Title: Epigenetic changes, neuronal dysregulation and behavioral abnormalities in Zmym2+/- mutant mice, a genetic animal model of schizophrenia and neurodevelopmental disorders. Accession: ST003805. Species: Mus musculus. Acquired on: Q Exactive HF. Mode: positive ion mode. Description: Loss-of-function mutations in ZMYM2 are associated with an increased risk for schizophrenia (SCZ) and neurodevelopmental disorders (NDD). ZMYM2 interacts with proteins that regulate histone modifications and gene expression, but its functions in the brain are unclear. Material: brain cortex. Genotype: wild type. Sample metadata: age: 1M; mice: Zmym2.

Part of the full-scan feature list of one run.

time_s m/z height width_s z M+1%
594 144.982 2.9e5 3 - -
594 125.987 2.5e6 6 - -
594 148.061 5.0e5 12 - -
594 123.056 3.6e5 5 - -
594 132.077 2.3e6 4 - -
595 196.170 1.0e6 2 - -
595 142.027 1.0e6 2 - -
595 134.045 2.8e5 4 - -
595 203.151 3.1e6 1 - -
595 132.077 2.3e6 1 - -
595 74.097 1.5e6 1 - -
595 118.087 1.2e6 1 - -
595 124.087 1.2e6 1 - -
595 158.027 4.4e5 3 - -
595 100.076 2.1e6 2 - -
596 161.129 2.1e6 7 1 7
596 100.076 2.1e6 2 - -
596 124.087 1.0e6 2 - -
596 130.087 2.8e5 2 - -
597 196.170 9.9e5 1 - -
597 198.186 1.8e6 3 - -
597 265.112 3.3e5 1 - -
598 74.097 1.5e6 2 - -
598 158.027 4.4e5 1 - -
598 130.087 2.8e5 3 - -
598 100.076 2.1e6 2 - -
598 118.087 1.2e6 2 - -
598 124.087 1.1e6 2 - -
599 125.987 2.2e6 3 - -
599 142.027 8.6e5 3 - -
599 118.087 1.3e6 4 - -
599 158.027 4.2e5 1 - -
600 122.072 6.2e5 2 - -
600 146.165 4.2e5 3 - -
600 114.067 1.2e6 2 - -
600 196.170 1.1e6 3 - -
600 189.171 3.8e5 4 1 8
600 174.160 3.3e5 6 - -
601 188.176 5.6e5 2 - -
601 198.186 1.8e6 5 - -
601 114.067 1.2e6 3 - -
601 124.087 1.2e6 4 - -
601 104.071 4.7e5 10 - -
602 175.119 2.7e6 11 - -
602 247.167 2.2e6 6 - -
602 196.170 1.1e6 3 - -
602 122.072 9.1e5 2 1 6
602 158.027 4.9e5 1 - -
602 84.960 4.8e5 5 - -
602 189.171 3.6e5 2 - -
602 100.076 2.2e6 1 - -
602 74.097 1.5e6 2 - -
602 188.176 7.2e5 1 - -
602 144.048 3.2e5 3 1 8
602 204.154 3.7e5 6 1 4
603 198.186 1.8e6 1 1 13
603 241.130 1.0e6 1 - -
603 142.027 7.8e5 2 - -
604 146.165 4.2e5 4 - -
604 156.077 2.8e6 1 - -
604 188.176 1.2e6 2 - -
604 124.087 1.1e6 1 - -
604 196.170 1.0e6 1 - -
605 158.027 4.8e5 5 - -
605 118.087 1.1e6 3 - -
606 170.093 6.6e5 7 - -
606 110.072 5.6e5 3 1 5
606 157.080 4.9e5 3 - -
606 148.061 4.6e5 11 - -
606 223.119 3.9e5 5 - -
606 123.056 3.5e5 9 - -
606 263.111 3.3e5 6 1 12
607 125.987 2.0e6 3 - -
607 196.170 1.0e6 3 - -
607 142.027 7.1e5 2 - -
607 104.071 5.0e5 4 - -
607 279.085 3.9e5 6 1 12
607 132.077 2.7e6 2 - -
607 188.176 2.8e6 6 1 0
607 74.097 1.4e6 3 - -
607 189.179 2.8e5 6 - -
607 123.056 3.3e5 3 - -
608 74.097 1.5e6 2 - -
608 104.071 4.5e5 5 - -
608 132.077 2.4e6 1 - -
608 118.087 1.1e6 3 - -
608 142.027 6.6e5 3 - -
609 132.077 2.2e6 2 - -
609 146.165 4.7e5 3 - -
610 125.987 2.0e6 2 - -
610 74.097 1.4e6 1 - -
610 231.116 5.8e5 18 - -
611 188.176 1.2e6 2 - -
611 74.097 1.4e6 3 - -
611 118.087 1.1e6 2 - -
611 142.027 6.1e5 4 - -
612 196.170 1.0e6 3 - -
612 216.086 4.9e5 41 - -
612 158.027 4.9e5 2 1 8
612 84.960 4.5e5 10 - -
613 188.176 4.6e5 2 - -
613 158.027 4.9e5 2 - -
613 146.165 4.9e5 3 - -
614 74.097 1.4e6 2 - -
614 114.067 1.3e6 4 - -
614 167.013 1.2e6 9 - -
614 118.087 1.1e6 3 - -
614 104.071 4.2e5 11 - -
614 196.170 1.0e6 2 - -
614 123.056 3.9e5 9 - -
614 156.077 4.8e5 5 - -
615 247.167 2.0e6 13 - -
615 124.087 1.1e6 4 - -
615 175.119 5.7e5 4 - -
615 158.027 5.1e5 1 - -
615 72.081 3.1e5 3 - -
617 144.102 1.7e6 5 1 8
617 100.076 2.1e6 2 - -
617 74.097 1.4e6 4 - -
617 196.170 1.0e6 4 - -
617 72.081 3.3e5 6 1 6
617 118.087 1.1e6 4 - -
617 142.027 5.1e5 1 - -
617 84.960 4.2e5 6 - -
618 198.186 1.7e6 1 1 15
618 114.067 9.5e5 2 - -
619 100.076 2.1e6 2 - -
619 132.077 1.4e6 3 - -
619 162.132 7.8e5 1 - -
619 146.165 5.1e5 3 - -
619 158.027 4.8e5 3 - -
619 125.987 1.8e6 2 - -
619 74.097 1.3e6 2 - -
619 118.087 1.1e6 2 - -
619 124.087 1.0e6 2 - -
619 196.170 1.0e6 1 - -
619 142.027 5.0e5 4 - -
621 198.186 1.8e6 4 - -
621 167.013 1.1e6 5 - -
621 175.119 4.9e5 6 - -
622 196.170 1.0e6 3 - -
622 158.027 4.7e5 3 - -
622 146.165 5.5e5 4 - -
623 123.056 3.2e5 3 - -
623 74.097 1.3e6 5 - -
623 196.170 1.0e6 2 - -
623 158.027 4.5e5 2 - -
623 118.065 2.8e5 6 - -
624 198.185 1.8e6 2 - -
624 118.087 1.0e6 2 - -
624 84.960 4.1e5 2 - -
624 231.116 5.4e5 4 - -
624 100.076 2.2e6 2 - -
624 125.987 1.8e6 4 - -
624 132.077 1.4e6 2 - -
624 114.067 1.1e6 3 - -
624 142.027 4.6e5 1 - -
625 158.027 4.8e5 2 - -
625 144.102 4.5e5 2 - -
625 84.960 4.0e5 11 - -
626 100.076 2.1e6 1 - -
626 399.144 1.3e6 9 - -
626 132.077 1.3e6 6 - -
626 142.027 4.3e5 2 - -
627 231.116 6.2e5 14 - -
627 216.086 5.0e5 9 - -
627 158.027 4.9e5 3 - -
628 114.067 1.2e6 7 - -
628 142.027 4.3e5 1 - -
628 198.186 1.8e6 8 - -
628 125.987 1.6e6 2 - -
628 74.097 1.3e6 2 - -
628 118.087 1.0e6 5 - -
628 124.087 9.2e5 3 - -
628 175.119 4.0e5 6 - -
629 100.076 2.1e6 1 - -
630 158.027 4.4e5 2 - -
630 175.144 4.9e5 1 - -
631 125.987 1.6e6 4 - -
631 146.165 6.7e5 7 - -
632 196.170 9.7e5 1 - -
632 124.087 9.4e5 4 - -
632 158.027 4.9e5 2 - -
632 229.155 6.1e5 2 - -
633 100.076 2.1e6 4 - -
633 74.097 1.3e6 4 - -
633 252.144 4.0e5 5 1 10
633 175.144 1.7e6 5 1 8
633 146.165 7.5e5 2 - -
633 247.167 1.8e6 2 - -
633 229.155 9.0e5 1 - -
634 114.067 1.1e6 2 - -
634 229.155 1.1e6 1 - -
635 167.013 9.2e5 1 - -
635 247.167 1.8e6 4 - -
635 125.987 1.6e6 4 - -
635 132.077 1.0e6 2 - -
635 100.076 2.2e6 4 - -
635 74.097 1.3e6 2 - -
635 123.056 3.4e5 5 - -
635 158.027 5.0e5 4 - -
636 198.186 1.8e6 2 - -
636 196.170 1.0e6 6 - -
636 132.077 1.1e6 2 - -
636 114.067 1.1e6 6 - -
636 118.087 1.0e6 2 - -
636 124.087 1.0e6 1 - -
636 146.165 8.9e5 4 - -
636 198.124 4.0e5 4 1 10
637 175.144 5.0e5 3 - -
637 148.061 3.7e5 7 - -
637 100.076 2.1e6 1 - -
637 198.124 3.5e5 3 - -
638 158.027 4.6e5 2 - -
638 125.987 1.5e6 6 - -
638 258.110 2.2e6 1 - -
638 198.186 1.7e6 1 - -
638 247.167 1.5e6 1 - -
638 118.087 9.9e5 2 - -
638 167.013 9.4e5 1 - -
639 100.076 2.0e6 1 - -
639 74.097 1.2e6 2 - -
639 198.186 1.8e6 2 - -
639 132.077 1.1e6 2 - -
639 146.165 1.1e6 3 - -
639 142.027 4.0e5 11 - -
640 196.170 1.0e6 2 - -
640 167.013 9.5e5 3 - -
640 175.119 4.0e5 9 - -
640 161.129 1.4e6 7 - -
640 118.087 1.0e6 2 - -
641 100.076 2.1e6 1 - -
641 113.108 1.0e6 4 - -
641 118.087 1.0e6 1 - -
642 198.186 1.7e6 1 - -
642 104.107 1.7e6 2 - -
642 146.165 1.2e6 2 - -
642 259.107 4.3e5 2 - -
642 216.086 5.1e5 17 - -
643 113.108 8.0e5 3 1 10
643 231.116 7.2e5 5 - -
643 100.076 2.2e6 4 - -
643 125.987 1.5e6 2 - -
643 161.129 6.5e5 1 - -
643 259.107 5.4e5 1 - -
643 104.107 2.5e6 2 1 6
643 114.067 1.0e6 2 - -
643 125.000 4.1e5 5 - -
643 123.056 3.6e5 7 1 11
643 553.170 9.0e5 4 1 21
643 84.960 3.8e5 14 - -
643 277.084 3.2e5 5 2 29
644 241.155 2.8e6 2 - -
644 247.167 1.9e6 8 - -
644 184.074 3.5e5 6 - -
644 118.087 1.0e6 2 - -
644 259.107 6.0e5 3 - -
645 74.097 1.3e6 7 - -
645 167.013 9.4e5 4 - -
645 148.061 3.9e5 3 - -
645 198.186 1.9e6 3 - -
645 125.987 1.5e6 3 - -
645 118.087 1.0e6 1 - -
645 196.170 1.1e6 1 - -
645 158.027 5.3e5 8 - -
645 118.065 3.2e5 10 - -
646 241.155 2.7e6 4 - -
646 258.118 9.5e5 2 - -
646 196.170 1.1e6 2 - -
646 241.130 5.6e5 6 1 13
646 258.121 3.1e5 3 - -
647 132.077 1.7e6 5 - -
647 114.067 1.3e6 1 - -
647 104.071 4.7e5 25 - -
647 118.087 1.0e6 3 - -
647 124.087 9.7e5 2 - -
647 161.129 9.6e5 4 - -
647 146.165 3.0e6 7 - -
647 100.076 2.2e6 3 - -
647 247.167 1.5e6 5 - -
647 231.116 6.9e5 2 - -
648 74.097 1.2e6 1 - -
648 167.013 8.7e5 7 - -
648 123.056 3.7e5 22 - -
648 241.155 2.4e6 4 - -
648 158.027 4.9e5 2 - -
649 114.067 1.2e6 5 - -
649 231.116 5.9e5 6 - -
649 175.119 3.5e5 4 - -
649 74.097 1.2e6 2 - -
650 142.027 3.2e5 2 - -
650 125.987 1.5e6 5 - -
651 100.076 2.1e6 2 - -
651 142.027 3.4e5 3 - -
651 260.197 1.1e6 1 - -
651 233.150 7.1e5 2 - -
652 158.027 4.9e5 2 - -
652 100.076 2.2e6 2 - -
652 132.077 9.6e5 2 - -
652 124.087 8.5e5 1 - -
652 198.185 1.7e6 2 1 13
652 247.167 1.4e6 2 - -
652 196.170 9.9e5 2 - -
652 233.150 8.2e5 2 1 11
652 148.061 3.3e5 14 - -
653 104.071 3.3e5 4 - -
654 255.145 5.6e5 5 1 12
654 125.987 1.4e6 3 - -
654 74.097 1.2e6 6 - -
654 118.065 2.9e5 18 - -
654 100.076 2.1e6 3 - -
654 158.027 4.9e5 1 - -
655 147.169 4.1e5 1 - -
655 114.067 1.0e6 1 - -
655 129.139 3.1e5 2 - -
655 142.027 3.2e5 3 - -
656 114.067 1.0e6 1 - -
656 167.013 8.6e5 17 - -
656 84.960 3.3e5 1 - -
657 125.987 1.4e6 3 - -
657 196.170 1.0e6 5 - -
657 124.087 8.5e5 1 - -
658 158.027 5.1e5 4 - -
658 100.076 2.1e6 2 - -
658 74.097 1.2e6 1 - -
658 124.087 8.7e5 1 - -
658 142.027 3.0e5 2 - -
658 84.960 3.3e5 22 - -
659 74.097 1.2e6 1 - -
659 158.027 4.6e5 2 - -
659 142.027 3.0e5 2 - -
660 100.076 2.2e6 6 - -
660 125.987 1.3e6 2 - -
660 124.087 8.6e5 2 - -
660 129.139 3.3e5 5 - -
660 104.071 3.4e5 7 - -
660 198.186 1.8e6 2 - -
660 196.170 9.8e5 2 - -
660 118.087 9.3e5 4 - -
661 125.987 1.4e6 1 - -
661 132.077 7.3e5 14 - -
662 247.167 1.4e6 19 - -
662 114.067 1.1e6 2 - -
662 125.987 1.3e6 2 - -
662 124.087 8.2e5 3 - -
662 196.170 1.0e6 6 - -
662 158.027 5.0e5 3 - -
663 118.087 9.9e5 4 - -
664 100.076 2.2e6 1 - -
664 74.097 1.3e6 1 - -
664 124.087 8.8e5 3 - -
664 158.027 4.9e5 1 - -
664 129.139 4.0e5 5 - -
664 125.987 1.3e6 4 - -
664 114.067 1.1e6 2 - -
665 100.076 2.0e6 1 - -
665 104.071 3.5e5 4 - -
666 198.186 1.8e6 6 - -
666 100.076 2.1e6 3 - -
666 158.027 5.5e5 2 - -
666 216.086 5.3e5 6 - -
666 114.067 1.1e6 2 - -
666 129.139 3.9e5 2 - -
666 142.027 3.0e5 9 - -
667 148.061 3.2e5 24 - -
667 100.076 2.1e6 2 - -
667 246.181 2.7e6 2 - -
668 124.087 8.1e5 2 - -
668 123.595 3.0e5 4 - -
668 158.027 5.0e5 3 - -
668 247.185 3.3e5 5 1 7
668 258.110 8.2e5 8 - -
669 123.056 3.2e5 2 - -
669 74.097 1.2e6 8 - -
669 205.155 6.3e5 3 1 9
670 147.169 7.5e5 3 - -
670 198.186 1.8e6 4 - -
670 196.170 1.1e6 4 - -
670 118.087 1.0e6 4 - -
670 124.087 8.1e5 2 - -
670 129.139 4.4e5 3 - -
670 118.065 2.9e5 5 - -
670 100.076 2.1e6 2 - -
670 158.027 5.3e5 3 - -
671 104.071 3.0e5 4 - -
671 196.170 1.1e6 3 - -
672 100.076 2.1e6 3 - -
673 216.086 5.3e5 12 - -
673 158.027 5.1e5 7 - -
673 129.139 4.5e5 4 - -
674 196.170 1.0e6 6 - -
674 124.087 8.5e5 4 - -
674 125.987 1.4e6 2 - -
674 74.097 1.2e6 2 - -
674 114.067 1.1e6 6 - -
675 125.987 1.2e6 1 - -
675 100.076 2.1e6 5 - -
676 198.186 1.8e6 12 - -
676 118.087 9.5e5 4 - -
676 124.087 7.8e5 3 - -
